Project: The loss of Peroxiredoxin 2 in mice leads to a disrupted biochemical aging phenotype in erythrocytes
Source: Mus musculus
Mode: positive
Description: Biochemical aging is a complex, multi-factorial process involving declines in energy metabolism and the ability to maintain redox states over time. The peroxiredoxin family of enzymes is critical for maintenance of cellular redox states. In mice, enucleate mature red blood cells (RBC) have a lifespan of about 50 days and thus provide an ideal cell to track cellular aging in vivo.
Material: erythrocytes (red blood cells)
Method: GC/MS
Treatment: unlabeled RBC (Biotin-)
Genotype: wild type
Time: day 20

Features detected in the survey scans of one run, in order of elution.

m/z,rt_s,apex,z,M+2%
228.1,181,1.4e5,-,-
249.7,181,1.3e5,-,-
209.1,182,1.6e5,-,-
215.2,182,9.8e4,-,-
203.1,183,2.4e5,-,-
216.1,183,2.3e5,-,-
202.2,183,8.3e4,-,-
83.4,183,1.6e5,-,-
136.0,184,6.9e4,-,-
283.1,184,6.6e4,-,-
171.0,184,6.0e4,-,-
173.2,184,6.2e4,-,-
175.4,186,8.7e4,-,-
185.6,186,1.5e5,-,-
166.1,186,1.6e5,-,-
164.9,186,5.9e4,-,-
159.1,186,2.7e5,-,-
128.2,186,2.1e5,-,-
114.2,186,1.2e5,-,-
158.1,186,1.2e5,-,-
98.4,186,1.1e5,-,-
84.1,186,3.0e5,-,-
175.9,186,1.1e5,-,-
127.5,186,6.8e4,-,-
65.4,186,6.0e4,-,-
95.7,187,8.9e4,-,-
206.2,187,1.2e5,-,-
241.6,188,1.1e5,-,-
137.1,188,9.4e4,-,-
83.2,188,9.2e4,-,-
244.6,188,6.4e4,-,-
283.2,188,7.6e4,-,-
282.2,188,1.3e5,-,-
257.4,188,9.9e4,-,-
146.0,189,1.3e5,-,-
256.5,189,8.7e4,-,-
170.1,189,1.5e5,1,-
89.2,189,6.5e4,-,-
96.1,189,1.0e5,-,-
116.8,190,9.3e4,-,-
